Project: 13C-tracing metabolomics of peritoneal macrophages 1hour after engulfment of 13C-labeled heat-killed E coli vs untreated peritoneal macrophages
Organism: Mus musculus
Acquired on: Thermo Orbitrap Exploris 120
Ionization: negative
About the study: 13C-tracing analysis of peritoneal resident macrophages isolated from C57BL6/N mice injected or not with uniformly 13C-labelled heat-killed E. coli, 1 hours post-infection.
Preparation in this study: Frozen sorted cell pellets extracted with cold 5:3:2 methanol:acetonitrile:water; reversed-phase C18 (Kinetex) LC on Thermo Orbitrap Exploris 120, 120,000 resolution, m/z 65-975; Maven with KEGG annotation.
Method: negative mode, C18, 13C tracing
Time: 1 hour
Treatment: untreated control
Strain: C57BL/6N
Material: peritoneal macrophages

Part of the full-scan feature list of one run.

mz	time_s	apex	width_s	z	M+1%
746.561	170	1.2e5	9	-	-
79.957	170	1.1e5	3	-	-
145.087	170	1.1e5	7	-	-
847.625	170	1.0e5	6	-	-
315.254	170	1.0e5	4	-	-
185.155	170	1.4e5	5	-	-
72.993	170	1.3e5	22	-	-
126.905	170	1.2e5	6	-	-
152.002	170	9.6e4	2	-	-
791.522	171	2.1e5	10	-	-
239.092	171	1.3e5	6	-	-
297.135	171	1.1e5	3	-	-
202.076	171	8.3e4	2	-	-
433.333	171	4.2e5	2	-	-
390.295	171	2.1e5	5	-	-
455.374	171	1.2e5	4	-	-
397.333	171	1.6e5	4	-	-
199.134	171	9.2e4	2	-	-
337.205	171	3.7e5	2	-	-
365.247	171	3.4e5	2	-	-
227.129	171	1.6e5	9	-	-
403.325	171	1.5e5	4	-	-
791.563	171	1.1e5	5	-	-
202.970	171	9.8e4	3	-	-
715.610	172	2.6e5	2	1	51
79.957	172	1.1e5	3	-	-
299.114	172	1.0e5	3	-	-
466.310	172	1.0e5	3	-	-
897.586	172	2.7e5	4	1	49
547.422	172	1.8e5	7	-	-
439.379	172	1.5e5	3	-	-
285.134	172	1.4e5	3	-	-
183.012	172	1.3e5	11	-	-
609.529	172	1.1e5	2	-	-
311.157	172	9.5e4	1	-	-
140.986	172	9.1e4	2	-	-
782.498	172	8.1e4	2	-	-
764.524	172	9.3e5	8	-	-
305.249	172	8.6e5	2	1	22
871.571	172	2.3e5	3	1	55
635.544	172	2.0e5	1	-	-
128.933	172	1.7e5	36	-	-
95.952	172	1.5e5	13	-	-
793.558	172	8.5e4	2	-	-
840.575	172	2.1e5	30	-	-
174.049	172	1.3e5	9	-	-
313.239	172	1.2e5	1	-	-
776.557	172	1.1e5	3	-	-
245.067	172	8.9e4	4	-	-
118.016	173	2.2e5	24	-	-
389.335	173	1.9e5	3	-	-
671.466	173	1.3e5	2	-	-
570.331	173	1.2e5	4	-	-
160.070	173	1.2e5	6	-	-
327.254	173	4.1e5	2	-	-
269.249	173	3.2e5	5	-	-
425.364	173	2.1e5	2	-	-
733.503	173	1.6e5	10	-	-
178.067	173	1.5e5	9	-	-
257.176	173	1.4e5	19	-	-
185.046	173	1.1e5	7	-	-
830.591	173	1.0e5	2	-	-
451.291	173	1.0e5	3	-	-
717.527	173	1.0e5	2	-	-
332.676	173	1.0e5	4	-	-
278.188	173	9.3e4	3	-	-
772.529	174	7.5e5	23	-	-
715.492	174	3.4e5	12	1	53
65.014	174	1.4e5	9	-	-
729.508	174	1.2e5	3	-	-
341.270	174	9.9e4	3	-	-
203.056	174	9.8e4	5	-	-
293.179	174	6.6e5	72	-	-
471.263	174	1.3e5	8	-	-
331.176	174	1.2e5	4	-	-
235.137	174	1.1e5	10	-	-
215.129	174	1.1e5	4	-	-
301.166	174	1.0e5	5	-	-
333.156	174	9.1e4	3	-	-
248.973	174	9.0e4	2	-	-
130.059	174	9.0e4	3	-	-
723.497	174	8.8e4	1	-	-
481.331	174	1.9e5	11	-	-
369.268	174	1.6e5	5	-	-
321.211	174	1.5e5	14	-	-
389.271	174	1.5e5	6	-	-
79.957	174	1.4e5	1	-	-
389.341	174	1.3e5	9	-	-
203.092	174	1.3e5	4	-	-
501.435	174	1.3e5	7	-	-
820.563	174	1.2e5	13	-	-
98.025	174	1.2e5	3	-	-
417.314	174	9.0e4	1	-	-
381.338	174	7.1e5	2	1	27
248.582	174	4.3e5	16	-	-
351.203	174	1.4e5	3	-	-
199.134	174	1.3e5	2	-	-
306.201	174	1.3e5	5	-	-
289.129	174	9.5e4	2	-	-
194.049	174	9.4e4	3	-	-
202.970	174	8.5e4	1	-	-
267.233	175	6.1e5	5	1	20
367.269	175	2.8e5	10	-	-
726.508	175	2.6e5	3	-	-
804.613	175	1.1e5	7	-	-
443.260	175	1.0e5	4	-	-
255.124	175	1.0e5	6	-	-
112.015	175	9.3e4	3	-	-
597.529	175	1.8e5	5	-	-
315.181	175	1.2e5	5	-	-
383.317	175	1.2e5	3	-	-
313.239	175	1.1e5	5	-	-
173.118	175	1.5e5	8	-	-
295.137	175	9.9e4	2	-	-
389.287	176	2.5e5	5	-	-
305.216	176	1.3e5	12	-	-
212.979	176	1.1e5	3	-	-
235.112	176	1.1e5	9	-	-
222.125	176	1.1e5	10	-	-
730.540	176	9.5e4	1	-	-
137.987	176	9.0e4	5	-	-
868.607	176	1.6e5	3	-	-
287.150	176	1.1e5	4	-	-
671.466	176	9.5e4	3	-	-
459.118	176	1.2e5	1	-	-
611.329	176	1.2e5	2	-	-
197.082	176	9.2e4	2	-	-
129.056	176	9.4e5	9	-	-
399.097	176	1.4e5	1	-	-
185.155	176	1.1e5	3	-	-
285.134	177	1.1e5	2	-	-
153.869	177	8.4e4	2	-	-
249.078	177	1.6e5	12	-	-
240.077	177	1.4e5	16	-	-
450.297	177	1.3e5	9	-	-
113.989	177	1.2e5	4	-	-
677.449	177	1.1e5	11	-	-
395.293	177	9.1e4	3	-	-
111.045	177	9.0e4	2	-	-
847.625	177	8.6e4	3	-	-
367.269	177	2.7e5	4	-	-
305.249	177	2.5e5	2	-	-
889.572	177	2.1e5	5	-	-
752.558	177	1.5e5	8	-	-
465.431	177	1.4e5	4	-	-
572.481	177	1.1e5	2	-	-
776.580	177	1.1e5	4	-	-
501.362	177	1.0e5	5	-	-
753.639	177	1.0e5	4	-	-
315.145	177	9.8e4	4	-	-
545.388	177	9.5e4	4	-	-
325.166	178	1.3e5	6	-	-
702.512	178	9.1e4	5	-	-
211.098	178	8.2e4	2	-	-
619.435	178	1.0e5	2	-	-
79.957	178	1.0e5	4	-	-
199.134	178	1.0e5	4	-	-
731.488	178	1.0e5	2	-	-
790.537	178	4.8e5	6	1	62
284.290	178	3.2e5	1	-	-
661.560	178	1.5e5	1	-	-
842.591	178	1.5e5	18	-	-
451.291	178	1.2e5	4	-	-
332.676	178	1.2e5	2	-	-
646.454	178	1.1e5	3	-	-
116.035	178	1.0e5	2	-	-
365.138	178	9.5e4	2	-	-
279.127	178	9.0e4	2	-	-
183.066	179	1.1e5	6	-	-
68.996	179	7.8e5	79	-	-
135.043	179	1.3e5	6	-	-
192.083	179	1.1e5	1	-	-
345.155	179	9.5e4	5	-	-
397.226	179	8.5e4	4	-	-
80.917	179	9.1e5	83	-	-
285.134	179	8.8e4	2	-	-
261.985	179	1.4e5	18	-	-
239.092	179	1.2e5	2	-	-
213.113	179	1.1e5	5	-	-
160.938	179	9.6e4	3	-	-
146.035	179	8.6e4	6	-	-
183.103	179	8.6e4	2	-	-
558.402	179	8.2e4	5	-	-
391.289	179	8.2e4	3	-	-
409.163	179	8.1e4	4	-	-
389.281	180	1.2e5	1	-	-
403.264	180	1.0e5	1	-	-
603.448	180	1.1e5	9	-	-
111.045	180	9.0e4	2	-	-
283.119	180	9.0e4	3	-	-
729.527	180	8.5e4	3	-	-
305.197	180	9.3e5	16	-	-
481.302	180	1.1e5	3	-	-
222.125	180	9.5e4	5	-	-
341.270	181	5.6e5	2	-	-
278.188	181	1.4e5	5	-	-
79.957	181	1.1e5	5	-	-
595.371	181	1.0e5	2	-	-
791.521	181	9.2e4	2	-	-
579.358	181	8.9e4	2	-	-
741.507	181	3.5e5	12	-	-
178.067	181	1.6e5	3	-	-
315.145	181	1.5e5	4	-	-
633.459	181	1.5e5	12	-	-
351.203	181	1.3e5	4	-	-
597.350	181	1.2e5	6	-	-
539.326	181	1.2e5	5	-	-
362.282	181	1.0e5	1	-	-
367.232	181	9.9e4	4	-	-
838.558	181	9.7e4	3	-	-
129.056	181	8.4e5	5	-	-
797.533	181	3.3e5	3	-	-
307.195	181	1.5e5	22	-	-
306.201	181	1.5e5	7	-	-
295.137	181	1.1e5	3	-	-
389.273	181	1.0e5	2	-	-
211.134	181	1.0e5	4	-	-
289.129	181	1.0e5	5	-	-
269.103	181	9.5e4	2	-	-
241.145	181	1.1e5	9	-	-
83.050	181	1.1e5	9	-	-
752.559	181	1.1e5	3	-	-
351.122	181	8.1e4	1	-	-
174.049	182	1.5e5	3	-	-
872.694	182	1.2e5	4	-	-
185.155	182	1.1e5	4	-	-
389.296	182	7.9e5	4	-	-
135.971	182	5.0e5	76	-	-
217.108	182	1.3e5	5	-	-
133.992	182	2.7e5	28	-	-
389.335	182	1.8e5	3	-	-
798.537	182	1.4e5	4	-	-
339.291	182	1.4e5	3	-	-
776.556	182	1.3e5	6	-	-
306.196	182	1.1e5	2	-	-
871.570	182	5.1e5	5	1	46
505.375	182	1.2e5	5	-	-
82.946	182	1.0e5	2	-	-
343.212	182	9.9e4	4	-	-
187.134	182	8.8e4	2	-	-
137.987	182	8.7e4	2	-	-
367.216	183	1.4e5	15	-	-
227.129	183	1.3e5	3	-	-
183.012	184	1.3e5	2	-	-
337.236	184	6.8e5	4	1	27
212.979	184	1.4e5	7	-	-
443.260	184	2.2e5	4	-	-
468.282	184	1.9e5	4	-	-
312.299	184	1.6e5	1	-	-
401.141	184	1.3e5	4	-	-
256.227	184	5.0e5	2	-	-
161.914	184	4.4e5	3	-	-
315.254	184	3.4e5	2	-	-
557.497	184	2.7e5	2	-	-
271.287	184	2.2e5	2	-	-
128.010	184	2.2e5	7	-	-
429.214	184	2.1e5	6	-	-
621.404	184	1.9e5	2	-	-
258.240	184	1.9e5	2	-	-
340.210	184	1.6e5	3	-	-
134.047	184	1.4e5	9	-	-
183.066	184	1.1e5	6	-	-
112.015	184	1.1e5	8	-	-
639.415	184	1.1e5	2	-	-
313.239	184	1.1e5	2	-	-
271.155	184	1.1e5	3	-	-
126.965	185	9.5e5	3	-	-
180.034	185	9.4e5	72	-	-
65.170	185	8.5e5	2	-	-
653.459	185	8.3e5	7	-	-
301.238	185	7.3e5	2	-	-
485.271	185	7.1e5	8	1	29
589.336	185	6.3e5	6	1	36
355.158	185	5.1e5	2	-	-
291.200	185	5.1e5	39	-	-
249.153	185	5.1e5	65	-	-
680.549	185	4.7e5	4	-	-
533.455	185	4.6e5	2	1	34
807.603	185	4.5e5	2	1	37
897.813	185	4.0e5	2	1	71
441.263	185	3.9e5	12	-	-
789.592	185	3.4e5	2	-	-
615.361	185	3.3e5	4	-	-
268.068	185	3.2e5	7	-	-
588.528	185	3.2e5	2	-	-
790.594	185	3.1e5	2	-	-
393.296	185	3.1e5	3	-	-
242.176	185	2.9e5	4	-	-
421.148	185	2.8e5	2	-	-
728.524	185	2.7e5	2	-	-
168.989	185	2.2e5	48	-	-
323.169	185	2.1e5	4	-	-
481.331	185	1.9e5	5	-	-
742.511	185	1.8e5	11	-	-
341.137	185	1.7e5	4	-	-
731.436	185	1.6e5	14	-	-
597.351	185	1.6e5	5	-	-
235.112	185	1.6e5	4	-	-
767.522	185	1.6e5	15	1	76
369.301	185	1.5e5	1	-	-
645.450	185	1.4e5	8	-	-
339.182	185	1.4e5	4	-	-
259.082	185	1.4e5	6	-	-
293.080	185	1.4e5	7	-	-
325.167	185	1.4e5	6	-	-
395.293	185	1.3e5	2	-	-
146.383	185	1.3e5	1	-	-
200.986	185	1.2e5	3	-	-
641.591	185	1.1e5	3	-	-
755.526	185	1.1e5	2	-	-
311.296	185	7.0e5	4	-	-
277.051	185	6.8e5	2	-	-
569.329	185	4.7e5	6	-	-
169.051	185	3.1e5	11	-	-
110.976	185	2.8e5	11	-	-
252.073	185	2.4e5	7	-	-
313.192	185	2.2e5	3	-	-
571.326	185	2.0e5	3	-	-
152.002	185	1.6e5	4	-	-
127.076	185	1.5e5	31	-	-
185.075	185	1.5e5	9	-	-
329.124	185	1.4e5	1	-	-
514.359	185	1.4e5	5	-	-
269.103	185	1.3e5	2	-	-
315.182	185	1.2e5	6	-	-
423.179	185	1.2e5	5	-	-
215.129	185	1.2e5	4	-	-
153.869	185	1.2e5	6	-	-
91.317	185	9.4e4	3	-	-
369.259	185	2.7e5	15	-	-
84.009	185	1.9e5	21	-	-
409.163	185	1.7e5	6	-	-
290.776	185	1.6e5	17	-	-
314.168	185	1.4e5	27	-	-
185.046	185	1.2e5	6	-	-
79.957	185	1.2e5	5	-	-
420.152	185	1.2e5	2	-	-
721.502	185	1.2e5	2	-	-
467.206	185	1.0e5	2	-	-
148.953	185	2.4e5	17	-	-
276.054	185	1.5e5	4	-	-
446.171	186	3.0e5	8	-	-
538.377	186	2.4e5	9	-	-
213.113	186	1.1e5	2	-	-
80.917	186	8.4e5	8	-	-
285.098	186	1.0e5	4	-	-
196.843	186	9.6e4	8	-	-
309.111	186	9.1e4	2	-	-
596.348	186	3.2e5	10	-	-
845.611	186	1.8e5	28	-	-
411.179	186	1.5e5	5	-	-
183.012	186	1.2e5	2	-	-
307.095	186	1.1e5	9	-	-
236.100	186	9.9e4	2	-	-
704.569	186	7.7e5	51	-	-
588.342	186	5.1e5	8	-	-
680.478	186	3.8e5	29	-	-
97.328	186	2.1e5	3	-	-
537.489	186	2.0e5	2	-	-
515.282	186	1.9e5	5	-	-
337.206	186	1.6e5	9	-	-
871.691	186	1.6e5	16	1	71
451.211	186	1.1e5	2	-	-
771.554	186	1.1e5	2	-	-
558.401	186	9.8e4	4	-	-
513.366	187	2.7e5	15	-	-
337.311	187	2.7e5	3	-	-
840.576	187	1.3e5	2	-	-
746.561	187	1.2e5	3	-	-
689.496	187	1.1e5	2	-	-
542.301	187	9.4e4	2	-	-
755.641	187	4.0e5	2	1	69
513.355	187	2.9e5	7	-	-
197.082	187	1.0e5	4	-	-
294.183	187	1.0e5	2	-	-
317.225	187	3.1e5	2	-	-
363.252	187	2.1e5	1	-	-
327.254	187	1.6e5	5	-	-
67.950	187	1.5e5	2	-	-
521.333	187	1.3e5	2	-	-
762.585	187	1.2e5	11	-	-
341.270	187	1.1e5	14	-	-
98.025	187	1.1e5	16	-	-
713.496	187	9.8e4	2	-	-
381.338	187	9.0e4	3	-	-
443.356	188	2.5e5	2	-	-
465.307	188	2.0e5	10	-	-
681.480	188	1.7e5	11	-	-
587.453	188	1.5e5	2	-	-
547.422	188	1.1e5	1	-	-
786.508	188	1.0e5	6	-	-
819.595	188	3.4e5	34	1	40
369.301	188	1.5e5	4	-	-
682.591	188	1.2e5	17	-	-
489.362	188	1.1e5	3	-	-
729.564	188	1.1e5	4	-	-
702.536	188	1.5e5	9	-	-
677.449	188	9.0e4	7	-	-
392.317	188	2.3e5	19	-	-
365.249	188	1.5e5	19	-	-
